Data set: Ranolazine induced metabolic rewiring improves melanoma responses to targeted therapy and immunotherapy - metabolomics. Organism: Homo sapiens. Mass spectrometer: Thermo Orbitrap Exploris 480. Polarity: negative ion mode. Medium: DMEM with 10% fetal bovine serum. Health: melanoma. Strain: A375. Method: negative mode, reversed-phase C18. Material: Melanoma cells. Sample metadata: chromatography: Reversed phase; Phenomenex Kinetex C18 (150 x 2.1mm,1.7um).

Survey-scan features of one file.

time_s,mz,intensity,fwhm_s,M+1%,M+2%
119,433.208,2.4e5,2,-,-
119,371.171,2.1e5,7,-,-
119,602.327,1.8e5,2,-,-
119,332.676,1.3e5,2,-,-
119,405.304,1.2e5,5,-,-
119,389.218,1.1e5,5,-,-
119,421.263,1.1e5,6,-,-
119,413.218,1.1e5,5,-,-
119,373.242,8.5e4,7,-,-
119,373.129,7.1e4,2,-,-
119,715.511,6.8e4,2,-,-
119,426.186,6.4e4,2,-,-
119,160.936,4.3e5,7,-,-
119,441.253,3.6e5,2,-,-
119,419.135,1.9e5,1,-,-
119,329.233,1.6e5,2,-,-
119,520.394,1.2e5,3,-,-
119,392.309,1.0e5,3,-,-
119,201.906,1.0e5,6,-,-
119,808.512,1.0e5,4,-,-
119,471.223,9.9e4,5,-,-
119,641.370,9.5e4,3,-,-
119,109.041,8.2e4,2,-,-
119,161.914,7.7e4,1,-,-
119,369.192,7.6e4,6,-,-
119,784.513,7.4e4,2,-,-
119,534.409,7.1e4,2,-,-
119,389.326,6.6e4,2,-,-
120,329.197,3.9e5,2,25,-
120,365.265,3.0e5,4,-,-
120,341.174,2.1e5,3,-,-
120,655.385,1.7e5,3,-,-
120,459.224,9.5e4,10,-,-
120,407.283,9.5e4,5,-,-
120,87.617,8.5e4,3,-,-
120,343.231,7.6e4,6,-,-
120,762.520,7.5e4,2,-,-
120,343.171,6.9e4,2,-,-
120,299.186,5.5e5,2,-,-
120,177.092,4.7e5,2,-,-
120,375.166,3.9e5,4,-,-
120,136.892,3.4e5,2,-,-
120,485.279,2.3e5,1,-,-
120,811.532,2.2e5,3,-,-
120,418.326,1.9e5,6,-,-
120,554.347,1.8e5,2,-,-
120,155.002,1.6e5,15,-,-
120,271.191,1.2e5,1,-,-
120,389.237,1.2e5,3,-,-
120,135.895,1.2e5,2,-,-
120,404.292,1.1e5,4,-,-
120,405.249,6.1e4,4,-,-
120,388.253,6.1e5,2,-,-
120,509.288,4.2e5,2,-,-
120,407.187,3.8e5,4,-,-
120,421.203,3.2e5,1,-,-
120,467.232,2.1e5,1,-,-
120,571.292,5.3e5,2,-,-
120,104.540,3.7e5,1,-,-
120,433.151,3.7e5,2,-,-
120,145.051,3.3e5,3,-,-
120,683.326,2.7e5,2,-,-
121,100.785,5.9e5,2,-,-
121,455.268,3.6e5,3,-,-
121,256.236,2.4e5,8,-,-
121,661.325,2.3e5,2,-,-
121,930.981,6.0e5,2,69,-
121,557.276,5.8e5,1,-,-
121,327.265,5.3e5,2,-,-
121,353.216,4.7e5,2,-,-
121,444.245,4.4e5,3,-,-
121,367.161,4.3e5,15,-,-
121,128.010,3.8e5,2,-,-
121,752.412,3.5e5,2,108,-
121,641.407,3.3e5,2,-,-
121,613.374,3.1e5,2,-,-
121,954.978,2.8e5,1,-,-
121,311.117,2.6e5,10,-,-
121,705.295,2.2e5,2,-,-
121,916.966,4.3e5,1,-,-
121,104.288,4.3e5,2,-,-
121,255.160,3.0e5,4,-,-
121,118.927,2.6e5,4,-,-
121,411.235,2.4e5,3,-,-
121,917.474,2.2e5,4,-,-
121,223.118,4.1e5,1,-,-
121,366.164,3.3e5,14,-,-
121,863.565,3.1e5,8,-,-
121,219.088,2.4e5,3,-,-
121,772.530,1.7e5,7,-,-
122,457.059,6.5e5,2,-,-
122,351.221,6.4e5,1,-,-
122,114.934,5.4e5,3,-,-
122,419.284,2.7e5,3,-,-
122,425.258,6.8e5,1,-,-
122,445.239,6.3e5,3,-,-
122,357.123,5.6e5,9,-,-
122,421.148,4.8e5,11,-,-
122,469.283,4.2e5,1,-,-
122,270.207,4.1e5,1,-,-
122,135.895,3.1e5,3,-,-
122,813.549,2.8e5,8,-,-
122,489.177,2.4e5,1,-,-
122,773.533,2.2e5,3,-,-
122,448.167,2.0e5,5,-,-
122,115.051,1.5e5,5,-,-
122,774.529,6.5e5,9,43,-
122,357.247,3.7e5,12,-,-
122,424.274,2.8e5,2,-,-
122,146.966,2.8e5,5,-,-
122,784.513,2.5e5,2,-,-
122,269.176,2.2e5,2,-,-
122,287.186,2.0e5,1,-,-
122,359.171,2.0e5,2,-,-
122,221.155,1.8e5,1,-,-
122,373.241,1.7e5,1,-,-
123,489.278,6.1e5,1,-,-
123,395.247,2.6e5,1,-,-
123,461.249,2.2e5,1,-,-
123,132.900,1.6e5,2,-,-
123,839.563,1.6e5,8,-,-
123,347.207,1.3e5,2,-,-
123,357.134,5.3e5,2,-,-
123,345.228,2.3e5,1,-,-
123,211.127,1.6e5,5,-,-
123,100.934,1.1e5,3,-,-
123,595.319,9.1e4,2,-,-
123,86.025,8.4e4,11,-,-
123,345.155,6.4e4,2,-,-
123,401.302,4.9e5,2,30,-
123,289.054,4.8e5,2,-,-
123,482.254,4.7e5,5,50,-
123,917.980,2.0e5,2,67,-
123,439.273,1.4e5,1,-,-
123,420.152,1.4e5,9,-,-
123,800.545,9.3e4,4,-,-
123,421.245,8.7e4,2,-,-
123,183.103,7.3e4,2,-,-
123,114.020,6.8e4,2,-,-
123,958.011,3.7e5,4,-,-
123,160.936,3.1e5,18,-,-
123,365.088,2.0e5,2,-,-
123,387.286,1.5e5,2,-,-
123,782.496,1.4e5,3,-,-
123,329.197,1.3e5,2,-,-
123,351.073,1.2e5,1,-,-
123,858.526,1.0e5,5,-,-
123,641.091,9.7e4,8,-,-
123,401.218,9.6e4,6,-,-
123,242.176,9.2e4,5,-,-
123,225.150,8.4e4,5,-,-
124,429.080,2.2e5,1,-,-
124,571.312,1.4e5,2,59,-
124,155.071,9.8e4,3,-,-
124,445.296,9.7e4,2,-,-
124,359.208,9.1e4,3,-,-
124,169.123,8.9e4,1,-,-
124,373.223,8.4e4,5,-,-
124,271.155,7.2e4,2,-,-
124,99.009,7.0e4,6,-,-
124,840.572,6.9e4,2,-,-
124,159.066,6.7e4,2,-,-
124,383.208,6.0e4,1,-,-
124,481.247,3.7e5,3,50,-
124,838.558,3.3e5,11,-,-
124,375.239,2.8e5,2,-,-
124,291.160,2.0e5,2,-,-
124,463.265,1.8e5,2,-,-
124,157.087,1.8e5,9,-,-
124,956.502,1.5e5,2,86,-
124,409.262,1.5e5,2,-,-
124,621.335,1.2e5,1,-,-
124,952.011,1.1e5,3,-,-
124,371.084,9.7e4,6,-,-
124,175.080,9.5e4,6,-,-
124,435.260,8.3e4,3,-,-
124,650.367,7.7e4,2,-,-
124,331.140,7.2e4,2,-,-
124,535.275,7.2e4,4,-,-
124,957.510,3.4e5,4,-,-
124,449.249,1.7e5,2,53,-
124,468.239,1.5e5,2,-,-
124,970.514,8.9e4,1,-,-
124,480.310,4.5e5,4,26,-
124,289.087,3.9e5,1,-,-
124,229.181,3.9e5,2,-,-
124,462.257,3.1e5,2,54,-
124,281.176,1.4e5,3,-,-
124,349.242,1.2e5,2,-,-
124,214.153,1.1e5,2,-,-
124,343.249,9.3e4,1,-,-
124,98.025,9.1e4,5,-,-
124,540.331,8.3e4,3,-,-
124,501.271,7.6e4,2,-,-
124,193.087,7.2e4,2,-,-
124,399.239,6.8e4,2,-,-
124,459.224,5.9e4,2,-,-
125,554.346,2.3e5,4,-,-
125,315.218,1.7e5,2,-,-
125,286.202,1.5e5,2,-,-
